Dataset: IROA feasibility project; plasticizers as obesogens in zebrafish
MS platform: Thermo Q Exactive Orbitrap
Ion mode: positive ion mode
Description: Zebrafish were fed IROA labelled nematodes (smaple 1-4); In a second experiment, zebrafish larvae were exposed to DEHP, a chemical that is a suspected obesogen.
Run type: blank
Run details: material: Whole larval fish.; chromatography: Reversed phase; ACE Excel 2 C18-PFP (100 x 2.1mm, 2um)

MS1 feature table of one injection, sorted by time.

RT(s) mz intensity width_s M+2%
148 79.520 7.9e4 68 -
149 164.147 8.1e4 4 -
150 122.019 2.3e5 334 -
150 140.152 1.4e5 3 -
150 139.963 1.3e5 310 -
150 95.153 9.7e4 4 -
150 143.162 7.0e4 2 -
150 129.979 6.4e4 416 -
150 144.168 8.5e4 4 -
150 138.167 5.1e4 1 -
150 76.039 4.8e4 3 -
150 145.954 4.5e4 309 -
151 154.967 4.2e4 346 -
151 90.548 3.5e4 16 -
151 110.009 1.5e5 296 -
151 125.071 4.3e4 4 -
151 139.119 1.1e5 4 -
151 119.045 4.0e4 5 -
152 160.104 2.0e5 4 -
152 90.110 6.0e4 4 -
152 81.014 5.8e4 65 -
152 136.115 4.4e4 3 -
152 222.074 3.7e4 4 -
152 130.008 1.5e5 324 -
152 144.992 7.5e4 347 -
153 102.535 3.8e4 22 -
153 89.034 1.6e5 326 -
153 88.076 1.3e5 16 -
153 142.962 4.7e4 18 -
154 90.976 1.5e5 2 -
154 79.520 7.4e4 9 -
156 90.977 1.4e5 3 -
162 142.123 1.4e5 5 -
165 88.076 1.2e5 9 -
166 79.520 7.1e4 13 -
168 90.977 1.5e5 10 -
170 101.034 3.5e4 118 -
170 88.076 1.1e5 2 -
173 121.040 2.7e5 4 -
173 88.076 1.1e5 4 -
173 161.032 4.1e4 4 -
174 127.073 1.2e5 4 -
177 76.039 4.8e4 32 -
179 158.153 6.0e4 5 -
183 248.123 5.6e4 4 -
188 113.060 1.9e5 7 -
188 153.052 2.6e5 6 -
188 90.977 1.5e5 25 -
188 88.076 1.2e5 6 -
188 88.525 1.0e5 326 -
189 131.070 6.6e4 7 -
196 79.520 9.3e4 49 -
196 104.523 4.4e4 2 -
196 93.015 4.3e4 1 -
199 127.989 5.5e4 319 -
201 90.977 1.6e5 6 -
202 123.044 6.4e4 310 -
203 187.098 1.6e5 5 -
203 125.069 5.2e4 4 -
203 153.064 4.4e4 5 -
203 210.083 1.7e5 5 -
203 165.054 6.1e4 5 -
203 272.053 5.8e4 5 -
203 136.076 4.0e4 5 -
203 129.064 1.1e5 5 -
206 113.023 5.0e4 7 -
207 90.976 1.4e5 2 -
209 104.523 3.7e4 2 -
215 130.017 6.4e4 274 -
215 131.533 5.3e4 5 -
215 142.962 5.0e4 187 -
216 169.047 1.5e5 5 -
216 147.065 9.8e4 5 -
216 122.528 4.8e4 5 -
216 164.092 3.9e4 5 -
216 102.535 3.7e4 21 -
217 101.060 1.0e5 6 -
226 90.977 1.7e5 23 -
227 224.110 4.7e4 5 -
227 232.128 1.0e5 5 -
228 88.076 1.2e5 13 -
229 79.520 7.6e4 26 -
231 244.129 6.3e4 6 -
232 90.977 1.5e5 4 -
234 248.124 5.9e4 5 -
235 90.977 1.4e5 5 -
236 125.057 1.2e5 5 -
236 103.075 5.0e4 5 -
240 139.087 6.8e4 6 -
242 88.076 1.2e5 30 -
242 90.977 1.7e5 3 -
243 226.951 8.4e4 284 -
243 146.029 5.8e4 191 -
247 154.941 4.8e4 236 -
249 99.044 9.7e4 6 -
249 139.037 5.3e4 5 -
251 173.078 2.4e5 6 -
251 167.977 1.1e5 322 -
251 151.096 9.0e4 5 -
260 79.520 7.4e4 15 -
260 92.010 3.7e4 265 -
261 140.982 7.8e4 299 -
262 157.973 9.8e4 306 -
263 125.003 5.3e4 224 -
265 90.977 1.6e5 59 -
267 88.076 1.2e5 16 -
268 79.520 6.9e4 19 -
270 141.978 1.3e5 299 -
271 139.087 3.6e4 6 -
273 226.974 3.6e4 247 -
275 147.989 3.8e4 302 -
276 138.986 1.0e5 303 -
277 115.039 3.5e4 6 -
278 137.987 1.3e5 305 -
279 88.076 1.1e5 4 -
285 163.965 4.3e4 237 -
286 88.076 1.2e5 10 -
287 79.520 6.8e4 6 -
288 99.003 7.3e4 219 -
289 81.014 4.6e4 40 -
292 88.076 1.2e5 10 -
292 126.998 4.7e4 202 -
292 160.973 4.5e4 235 -
296 97.008 4.5e4 217 -
296 100.112 9.5e4 7 -
296 134.987 3.7e4 206 -
296 98.984 3.2e5 413 -
297 106.992 5.3e4 219 -
299 97.029 6.8e4 57 -
300 120.981 1.7e5 183 -
302 90.977 1.5e5 4 -
302 88.076 1.1e5 3 -
303 161.969 9.7e4 305 -
304 105.003 5.0e4 194 -
304 88.076 1.1e5 1 -
306 88.076 1.2e5 8 -
307 102.535 3.6e4 2 -
309 148.976 3.0e5 413 -
309 90.977 1.4e5 11 -
310 116.966 1.6e5 226 -
310 143.959 8.7e4 315 -
311 166.986 7.5e4 172 -
311 118.942 3.5e4 227 -
316 143.054 3.8e4 174 -
317 190.002 5.6e4 184 -
319 79.520 7.7e4 45 -
319 200.972 6.7e4 227 -
319 88.076 1.1e5 7 -
320 114.971 4.3e4 306 -
320 90.977 1.4e5 2 -
320 187.986 9.5e4 307 -
323 90.977 1.4e5 6 -
324 88.076 1.1e5 6 -
325 140.961 4.4e4 244 -
328 90.977 1.4e5 2 -
329 88.076 1.1e5 2 -
329 90.977 1.4e5 4 -
331 88.076 1.2e5 7 -
335 165.982 3.7e4 295 -
337 174.052 3.7e4 6 -
337 88.076 1.1e5 2 -
337 126.027 5.4e4 170 -
338 81.014 5.2e4 64 -
339 88.076 1.1e5 2 -
339 140.996 3.7e4 294 -
339 150.014 1.4e5 363 -
340 88.076 1.1e5 1 -
342 180.990 8.9e4 332 -
343 186.980 9.9e4 325 -
345 83.037 3.6e4 4 -
346 151.035 1.6e5 103 -
346 211.002 6.1e4 45 -
347 107.033 3.9e4 171 -
347 90.977 1.6e5 34 -
349 83.022 2.4e5 2 -
349 129.051 3.7e4 35 -
352 99.014 4.1e4 3 -
352 158.003 1.8e5 380 -
352 82.022 3.5e4 4 -
353 134.045 1.3e5 44 -
353 79.520 7.8e4 41 -
355 228.133 7.0e4 4 -
355 88.521 5.5e4 109 -
355 82.022 3.7e4 5 -
357 195.968 9.4e4 312 -
357 83.037 4.9e4 9 -
357 99.014 5.8e4 5 -
358 122.547 1.1e5 1 -
360 224.127 4.8e4 16 -
360 90.548 5.1e4 21 -
362 202.179 3.1e5 2 -
362 82.022 4.6e4 10 -
362 77.999 3.7e4 12 -
363 118.050 4.9e4 62 -
363 115.039 3.9e4 4 -
365 157.083 2.1e5 3 -
366 83.536 7.9e4 19 -
366 171.099 5.1e4 3 -
367 124.076 7.8e4 3 -
367 83.037 6.5e4 12 -
